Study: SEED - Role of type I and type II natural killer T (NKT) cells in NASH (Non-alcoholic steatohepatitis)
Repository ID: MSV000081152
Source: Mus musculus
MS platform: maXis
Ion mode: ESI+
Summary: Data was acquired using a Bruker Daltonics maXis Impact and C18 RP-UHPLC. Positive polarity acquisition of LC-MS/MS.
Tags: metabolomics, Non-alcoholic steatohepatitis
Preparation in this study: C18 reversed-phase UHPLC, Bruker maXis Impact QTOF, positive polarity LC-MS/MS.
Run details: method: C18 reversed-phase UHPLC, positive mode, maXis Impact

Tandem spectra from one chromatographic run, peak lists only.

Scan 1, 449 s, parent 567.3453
```text
133.085: I = 8.0
137.060: I = 3.6
165.094: I = 4.3
255.231: I = 3.8
269.251: I = 6.5
309.277: I = 34.5
310.281: I = 8.5
321.125: I = 3.3
564.338: I = 12.7
565.337: I = 8.8
567.344: I = 100.0
```

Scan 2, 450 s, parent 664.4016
```text
89.060: I = 17.4
111.044: I = 5.9
133.086: I = 21.6
177.115: I = 6.4
233.070: I = 5.6
261.129: I = 5.6
269.249: I = 100.0
270.253: I = 11.7
281.248: I = 13.9
305.159: I = 9.8
349.186: I = 7.6
393.208: I = 7.6
437.233: I = 14.5
481.263: I = 17.6
525.285: I = 22.6
552.609: I = 6.4
569.319: I = 15.6
602.316: I = 6.2
613.342: I = 13.8
614.344: I = 8.1
641.054: I = 5.2
657.365: I = 7.9
661.396: I = 14.1
661.716: I = 7.2
662.052: I = 6.7
662.392: I = 6.5
664.393: I = 52.6
```

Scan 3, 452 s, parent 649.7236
```text
89.059: I = 22.3
109.101: I = 5.8
133.086: I = 28.3
177.112: I = 7.6
233.069: I = 7.7
255.230: I = 5.8
269.247: I = 100.0
270.249: I = 19.6
277.096: I = 8.7
281.249: I = 8.7
305.154: I = 5.7
309.278: I = 8.1
349.186: I = 5.2
393.211: I = 7.5
437.234: I = 16.2
481.259: I = 16.1
523.279: I = 5.3
525.280: I = 20.8
526.296: I = 5.1
569.312: I = 11.6
570.327: I = 5.0
613.345: I = 13.0
646.352: I = 5.0
647.043: I = 5.2
647.372: I = 7.6
```

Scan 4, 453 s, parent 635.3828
```text
89.060: I = 21.9
95.050: I = 5.1
95.085: I = 8.3
133.087: I = 26.1
177.111: I = 12.1
269.246: I = 100.0
270.251: I = 16.1
277.094: I = 6.5
281.245: I = 7.5
349.177: I = 6.6
365.147: I = 4.6
393.208: I = 10.0
437.231: I = 13.7
481.258: I = 16.7
525.280: I = 27.1
526.283: I = 4.5
569.310: I = 7.2
613.344: I = 5.1
632.368: I = 7.5
632.697: I = 5.1
633.032: I = 5.6
633.378: I = 25.8
635.380: I = 23.0
```

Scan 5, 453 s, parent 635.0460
```text
81.067: I = 4.8
89.060: I = 32.1
109.103: I = 4.8
121.099: I = 5.0
133.084: I = 25.6
177.111: I = 16.6
233.064: I = 5.7
261.129: I = 6.1
269.245: I = 100.0
270.247: I = 15.8
281.249: I = 12.1
349.178: I = 6.6
437.233: I = 7.0
438.233: I = 4.8
481.255: I = 16.7
525.282: I = 19.9
529.353: I = 4.8
569.308: I = 19.2
611.339: I = 5.2
613.341: I = 8.5
632.364: I = 6.6
632.687: I = 5.8
632.874: I = 6.9
633.035: I = 5.8
633.376: I = 20.7
```

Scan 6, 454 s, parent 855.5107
```text
89.060: I = 8.5
131.070: I = 2.7
133.084: I = 17.7
177.111: I = 9.1
269.245: I = 65.2
270.251: I = 13.4
393.206: I = 4.2
437.233: I = 2.8
481.262: I = 4.9
525.286: I = 3.8
569.303: I = 4.1
851.562: I = 3.7
852.495: I = 23.3
852.560: I = 6.0
853.000: I = 22.7
853.504: I = 12.2
854.002: I = 6.6
855.504: I = 100.0
```

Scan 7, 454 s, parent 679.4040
```text
87.045: I = 4.4
89.060: I = 28.1
123.116: I = 6.4
133.086: I = 19.9
166.088: I = 4.9
177.112: I = 7.1
233.077: I = 4.8
261.132: I = 4.9
269.245: I = 100.0
270.249: I = 27.9
277.092: I = 4.9
307.265: I = 6.9
349.184: I = 8.3
393.206: I = 12.7
437.232: I = 11.3
481.260: I = 12.0
483.261: I = 4.4
525.283: I = 18.9
569.303: I = 9.5
613.339: I = 10.4
640.027: I = 4.7
657.365: I = 5.8
676.391: I = 13.3
676.897: I = 10.6
677.044: I = 7.7
677.399: I = 25.4
679.396: I = 45.9
```

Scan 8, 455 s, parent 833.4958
```text
89.060: I = 9.2
133.085: I = 15.4
177.112: I = 7.1
269.245: I = 63.6
270.250: I = 12.7
281.245: I = 3.2
393.204: I = 3.0
437.233: I = 3.4
481.256: I = 4.0
525.285: I = 6.6
569.311: I = 3.1
829.983: I = 2.9
830.486: I = 28.7
830.987: I = 29.7
831.488: I = 14.0
831.993: I = 7.6
833.495: I = 100.0
```

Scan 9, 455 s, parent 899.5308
```text
89.059: I = 6.2
133.085: I = 21.2
177.111: I = 5.1
199.095: I = 3.1
269.245: I = 57.1
270.249: I = 10.8
281.244: I = 3.1
349.178: I = 3.2
355.260: I = 2.7
393.204: I = 3.1
481.259: I = 2.4
525.285: I = 4.2
569.312: I = 2.9
613.338: I = 2.5
895.521: I = 2.9
895.597: I = 10.2
896.012: I = 3.1
896.526: I = 25.2
896.592: I = 13.3
897.030: I = 22.7
897.529: I = 16.5
899.533: I = 100.0
```

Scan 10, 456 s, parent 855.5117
```text
89.060: I = 7.5
133.085: I = 14.4
177.111: I = 6.1
269.246: I = 62.0
270.249: I = 12.9
281.248: I = 2.9
393.208: I = 3.4
481.259: I = 3.6
525.279: I = 3.2
569.308: I = 2.9
613.338: I = 2.5
851.572: I = 4.7
852.500: I = 24.4
853.002: I = 23.9
853.503: I = 13.8
854.003: I = 7.9
855.507: I = 100.0
```

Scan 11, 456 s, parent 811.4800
```text
89.059: I = 7.0
133.085: I = 14.3
134.089: I = 2.3
177.113: I = 4.4
269.245: I = 52.8
270.249: I = 11.1
349.179: I = 2.3
393.209: I = 2.7
437.233: I = 3.5
481.256: I = 2.5
525.279: I = 5.1
569.309: I = 2.3
807.540: I = 3.1
808.472: I = 26.2
808.976: I = 23.5
809.478: I = 12.8
809.978: I = 6.9
811.481: I = 100.0
```

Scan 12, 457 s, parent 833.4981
```text
89.059: I = 6.7
133.085: I = 11.9
177.112: I = 4.9
261.130: I = 1.9
269.246: I = 46.2
270.251: I = 7.7
349.186: I = 2.2
393.207: I = 2.2
437.231: I = 2.3
481.265: I = 2.3
525.281: I = 2.9
569.312: I = 1.9
767.460: I = 2.4
767.959: I = 2.0
830.487: I = 18.1
830.992: I = 21.1
831.492: I = 15.9
831.997: I = 7.5
833.496: I = 100.0
```

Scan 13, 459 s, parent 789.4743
```text
89.060: I = 4.9
133.085: I = 14.1
177.112: I = 2.9
269.248: I = 58.3
270.253: I = 10.7
349.180: I = 2.5
393.211: I = 2.8
437.229: I = 3.3
481.264: I = 2.9
525.287: I = 3.4
785.959: I = 2.9
786.468: I = 23.0
786.967: I = 26.6
787.465: I = 17.6
787.970: I = 6.6
789.473: I = 100.0
```

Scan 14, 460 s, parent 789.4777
```text
89.060: I = 6.1
133.086: I = 13.9
155.072: I = 2.7
177.112: I = 5.1
269.247: I = 64.5
270.252: I = 12.6
305.155: I = 3.4
307.262: I = 3.3
393.210: I = 3.6
437.234: I = 2.8
481.260: I = 4.8
785.969: I = 2.6
786.467: I = 35.4
786.970: I = 35.3
787.471: I = 20.7
787.975: I = 10.3
789.473: I = 100.0
```

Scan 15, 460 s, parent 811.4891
```text
87.044: I = 2.6
89.060: I = 13.5
133.086: I = 11.7
177.113: I = 6.2
269.247: I = 54.5
270.251: I = 11.2
307.261: I = 3.3
393.209: I = 3.0
437.235: I = 2.3
481.262: I = 2.4
525.289: I = 3.4
808.479: I = 36.7
808.983: I = 42.5
809.488: I = 24.4
811.486: I = 100.0
```

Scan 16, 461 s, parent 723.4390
```text
89.061: I = 6.4
133.086: I = 20.4
155.070: I = 2.3
177.112: I = 4.9
221.142: I = 2.3
243.121: I = 3.6
269.249: I = 55.8
270.251: I = 13.2
305.155: I = 3.0
307.258: I = 4.6
393.204: I = 3.3
437.237: I = 6.0
481.264: I = 2.6
482.263: I = 2.3
525.284: I = 3.5
569.314: I = 3.3
570.320: I = 2.8
613.340: I = 2.5
678.738: I = 2.3
683.354: I = 2.9
719.932: I = 2.2
720.425: I = 37.2
720.928: I = 23.2
721.364: I = 2.9
721.424: I = 11.2
721.932: I = 7.4
723.431: I = 100.0
```

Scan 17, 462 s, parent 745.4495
```text
89.061: I = 11.9
133.086: I = 16.0
177.113: I = 2.8
269.248: I = 61.1
270.251: I = 7.1
271.258: I = 2.9
287.146: I = 3.3
305.158: I = 2.7
307.263: I = 3.7
375.201: I = 2.5
437.229: I = 3.9
481.262: I = 5.2
525.294: I = 2.5
742.440: I = 41.0
742.944: I = 33.7
743.444: I = 20.0
743.945: I = 8.4
745.449: I = 100.0
```

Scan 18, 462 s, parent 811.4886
```text
89.060: I = 7.8
131.069: I = 3.1
133.085: I = 14.1
177.113: I = 4.4
269.248: I = 65.2
270.251: I = 10.1
307.264: I = 5.5
331.181: I = 2.9
349.183: I = 5.3
481.263: I = 6.2
525.286: I = 5.6
807.978: I = 2.8
808.480: I = 51.5
808.980: I = 43.0
809.484: I = 31.6
811.487: I = 100.0
```

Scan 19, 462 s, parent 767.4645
```text
87.042: I = 2.7
89.060: I = 7.9
133.087: I = 9.3
137.060: I = 2.4
177.115: I = 5.5
217.103: I = 3.2
261.128: I = 3.4
269.247: I = 57.2
270.250: I = 9.1
271.253: I = 2.5
307.266: I = 6.2
309.277: I = 2.5
375.196: I = 2.4
393.208: I = 2.7
437.238: I = 3.3
481.264: I = 4.4
525.287: I = 4.1
569.312: I = 3.4
763.950: I = 4.3
764.454: I = 39.4
764.957: I = 43.0
765.459: I = 28.7
765.960: I = 13.7
767.460: I = 100.0
```

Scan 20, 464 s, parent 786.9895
```text
89.061: I = 20.9
133.085: I = 37.7
151.095: I = 5.0
177.111: I = 14.1
261.133: I = 10.4
269.247: I = 100.0
270.251: I = 20.2
287.149: I = 12.7
305.159: I = 9.5
307.264: I = 28.8
308.274: I = 5.0
349.184: I = 9.7
393.207: I = 9.2
394.220: I = 5.6
419.224: I = 5.2
437.237: I = 12.9
481.264: I = 10.0
525.293: I = 7.6
569.311: I = 7.8
783.456: I = 19.5
783.967: I = 14.7
784.459: I = 12.3
784.959: I = 9.4
785.453: I = 15.0
```

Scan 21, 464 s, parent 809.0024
```text
89.061: I = 18.4
113.059: I = 5.3
131.071: I = 4.4
133.087: I = 29.0
177.112: I = 16.8
199.095: I = 4.8
243.122: I = 4.9
269.248: I = 100.0
270.248: I = 13.5
305.158: I = 5.4
307.263: I = 26.7
308.265: I = 9.0
309.278: I = 5.1
349.184: I = 7.4
393.206: I = 10.5
437.235: I = 7.1
463.257: I = 4.3
481.260: I = 7.4
525.287: I = 5.8
784.439: I = 4.1
805.475: I = 21.1
805.972: I = 16.8
806.467: I = 8.1
806.532: I = 4.7
806.964: I = 4.8
807.479: I = 9.5
```

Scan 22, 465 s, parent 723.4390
```text
89.061: I = 15.4
133.084: I = 22.4
133.956: I = 8.0
199.100: I = 5.4
261.135: I = 5.6
269.246: I = 43.2
270.249: I = 9.5
393.211: I = 6.7
481.270: I = 8.5
569.314: I = 8.0
611.322: I = 6.7
720.428: I = 65.6
720.746: I = 5.7
720.926: I = 30.6
721.426: I = 20.6
721.924: I = 6.3
723.435: I = 100.0
```

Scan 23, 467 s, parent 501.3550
```text
121.099: I = 6.3
145.101: I = 6.2
147.115: I = 5.6
159.120: I = 5.8
161.133: I = 5.9
185.137: I = 5.3
201.161: I = 7.1
213.162: I = 8.7
231.178: I = 5.6
248.167: I = 5.9
263.202: I = 5.2
302.213: I = 7.6
319.243: I = 5.7
337.256: I = 16.4
338.257: I = 6.4
355.261: I = 26.7
356.267: I = 8.5
404.330: I = 4.8
422.343: I = 17.7
423.340: I = 7.3
448.327: I = 17.5
466.331: I = 44.5
467.333: I = 16.8
484.339: I = 39.5
485.347: I = 14.0
499.334: I = 12.2
501.356: I = 100.0
```

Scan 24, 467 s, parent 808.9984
```text
89.061: I = 18.1
133.086: I = 41.4
137.061: I = 7.0
177.110: I = 9.3
269.249: I = 100.0
270.250: I = 14.6
287.152: I = 7.9
307.260: I = 28.1
308.266: I = 10.2
309.279: I = 8.2
349.180: I = 7.5
437.243: I = 7.5
463.255: I = 6.5
481.265: I = 9.6
525.283: I = 14.2
569.311: I = 6.5
805.484: I = 14.9
805.972: I = 11.1
806.489: I = 14.4
806.983: I = 6.4
807.466: I = 12.8
```

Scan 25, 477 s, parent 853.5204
```text
89.060: I = 10.1
133.086: I = 21.9
177.115: I = 15.2
221.138: I = 6.8
265.254: I = 4.4
283.266: I = 14.9
284.265: I = 5.7
309.280: I = 24.9
310.279: I = 6.9
357.274: I = 6.3
393.208: I = 6.0
437.237: I = 6.3
481.261: I = 9.8
525.290: I = 4.2
569.313: I = 7.6
850.509: I = 12.1
851.003: I = 14.8
851.486: I = 5.8
851.523: I = 6.4
853.513: I = 100.0
```

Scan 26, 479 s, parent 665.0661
```text
89.062: I = 6.5
133.086: I = 7.6
269.249: I = 6.8
283.262: I = 9.9
309.280: I = 28.9
310.284: I = 7.6
393.211: I = 7.9
525.289: I = 8.8
569.315: I = 7.4
624.321: I = 5.5
663.053: I = 8.7
663.464: I = 100.0
665.057: I = 40.3
```

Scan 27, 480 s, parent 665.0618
```text
133.085: I = 6.1
309.279: I = 16.1
481.268: I = 5.2
525.289: I = 9.1
662.398: I = 6.2
663.051: I = 6.8
663.395: I = 13.6
663.465: I = 100.0
665.063: I = 29.6
```

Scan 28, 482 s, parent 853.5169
```text
89.060: I = 16.3
133.085: I = 29.0
177.113: I = 10.2
283.264: I = 5.9
309.281: I = 42.5
310.282: I = 9.5
331.181: I = 5.2
349.180: I = 4.6
359.290: I = 4.4
375.197: I = 3.6
437.235: I = 5.9
481.258: I = 6.3
525.289: I = 5.1
525.378: I = 3.8
569.316: I = 5.7
613.339: I = 4.2
701.482: I = 4.5
850.507: I = 12.2
851.002: I = 16.6
851.514: I = 7.9
852.004: I = 4.4
853.515: I = 100.0
```

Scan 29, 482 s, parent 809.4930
```text
89.061: I = 11.0
133.087: I = 14.4
177.112: I = 11.6
283.261: I = 4.3
309.280: I = 30.1
310.281: I = 11.1
393.211: I = 8.0
437.233: I = 8.4
481.258: I = 6.1
525.293: I = 4.7
569.316: I = 7.7
806.482: I = 13.4
806.982: I = 14.6
807.487: I = 8.9
809.490: I = 100.0
```

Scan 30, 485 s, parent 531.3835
```text
529.352: I = 6.6
531.386: I = 100.0
```
